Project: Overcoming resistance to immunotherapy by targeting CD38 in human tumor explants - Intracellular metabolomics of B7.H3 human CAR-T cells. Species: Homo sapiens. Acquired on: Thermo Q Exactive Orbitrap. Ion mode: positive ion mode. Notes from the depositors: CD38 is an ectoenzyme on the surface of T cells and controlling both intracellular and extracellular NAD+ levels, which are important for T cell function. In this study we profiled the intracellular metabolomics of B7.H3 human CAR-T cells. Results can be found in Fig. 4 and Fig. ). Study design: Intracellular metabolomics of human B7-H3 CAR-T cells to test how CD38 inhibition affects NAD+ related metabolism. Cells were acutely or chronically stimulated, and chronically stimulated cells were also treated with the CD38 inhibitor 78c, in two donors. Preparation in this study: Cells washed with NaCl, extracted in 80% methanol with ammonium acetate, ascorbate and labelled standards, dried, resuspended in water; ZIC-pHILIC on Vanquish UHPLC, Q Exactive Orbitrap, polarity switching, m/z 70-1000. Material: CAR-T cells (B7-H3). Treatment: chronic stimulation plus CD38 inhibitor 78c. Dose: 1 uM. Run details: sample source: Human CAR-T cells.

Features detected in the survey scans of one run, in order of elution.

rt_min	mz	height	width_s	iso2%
7.39	122.100	3.5e5	10	-
7.41	160.097	6.1e5	16	-
7.41	203.139	5.3e5	15	-
7.41	157.097	5.3e5	20	-
7.41	333.172	4.8e5	16	-
7.41	327.159	3.9e5	14	-
7.41	324.093	3.6e5	9	-
7.41	288.119	2.7e5	16	-
7.43	241.155	2.4e6	19	-
7.43	296.149	3.3e5	10	-
7.45	208.075	5.3e5	13	-
7.45	122.093	3.0e5	13	-
7.45	253.046	2.9e5	13	-
7.47	378.140	9.2e5	10	-
7.47	378.154	7.2e5	9	-
7.47	372.140	6.3e5	9	-
7.47	90.092	3.1e5	10	-
7.49	211.072	1.7e6	15	-
7.49	278.077	1.7e6	16	-
7.49	184.061	1.6e6	15	-
7.49	384.154	1.2e6	9	-
7.49	269.074	8.6e5	14	-
7.49	381.137	6.9e5	19	-
7.49	786.163	2.9e5	17	-
7.50	322.104	1.7e6	21	-
7.50	203.067	5.7e5	15	-
7.50	295.033	3.3e5	14	-
7.52	382.134	5.9e5	24	-
7.52	255.987	4.7e5	13	-
7.54	124.087	2.2e6	22	-
7.54	192.087	4.2e5	19	-
7.54	112.112	4.0e5	106	-
7.54	307.040	2.8e5	19	-
7.54	168.113	2.8e5	41	-
7.56	148.087	1.4e6	14	-
7.56	150.103	9.7e5	16	-
7.56	246.061	5.7e5	13	-
7.56	189.124	3.9e5	25	-
7.56	387.104	3.6e5	17	-
7.56	203.220	3.5e5	30	-
7.56	193.061	3.4e5	21	-
7.56	153.090	2.9e5	12	-
7.58	169.061	1.4e6	17	-
7.58	122.072	7.7e5	20	-
7.58	167.105	5.7e5	15	-
7.58	236.073	4.1e5	12	-
7.58	192.099	4.0e5	9	-
7.58	113.035	3.8e5	14	-
7.58	349.039	3.3e5	10	-
7.60	256.104	2.4e6	14	-
7.60	123.079	1.3e6	15	-
7.60	227.055	5.8e5	17	-
7.60	286.062	3.5e5	19	-
7.60	149.095	2.6e5	14	-
7.62	123.044	1.5e6	15	-
7.62	144.096	1.2e6	12	-
7.62	119.049	8.5e5	13	-
7.62	129.092	7.2e5	14	-
7.62	289.073	5.7e5	20	-
7.62	185.112	5.3e5	15	-
7.62	233.135	3.9e5	13	-
7.62	101.071	3.4e5	31	-
7.62	193.109	2.8e5	52	-
7.62	154.061	2.7e5	17	-
7.64	344.134	6.4e5	16	-
7.64	206.090	3.9e5	14	-
7.64	444.150	3.6e5	10	-
7.64	107.061	3.3e5	17	-
7.64	171.096	2.8e5	16	-
7.64	214.181	2.7e5	96	-
7.66	229.155	1.6e6	13	-
7.66	230.066	9.9e5	17	-
7.66	147.044	8.8e5	13	-
7.66	140.082	7.6e5	23	-
7.66	128.071	5.7e5	14	-
7.66	142.134	4.5e5	71	-
7.66	194.113	4.3e5	10	-
7.66	389.032	3.0e5	20	-
7.68	454.178	1.7e6	12	-
7.68	367.050	1.3e6	21	-
7.68	152.048	9.1e5	195	-
7.68	168.069	8.3e5	60	-
7.68	146.081	7.0e5	14	-
7.68	182.093	5.2e5	19	-
7.68	261.061	4.9e5	14	-
7.68	366.054	3.9e5	17	-
7.68	173.118	2.6e5	30	-
7.70	366.140	6.3e5	19	-
7.70	150.076	6.3e5	20	-
7.70	319.064	6.2e5	19	-
7.70	197.045	4.8e5	19	-
7.70	301.053	4.6e5	25	-
7.70	301.032	4.1e5	15	-
7.70	287.135	3.2e5	35	-
7.70	308.134	3.0e5	24	-
7.70	149.082	3.0e5	14	-
7.74	206.103	2.2e6	16	-
7.74	137.071	2.2e6	24	-
7.74	172.061	7.9e5	20	-
7.74	153.066	7.6e5	19	-
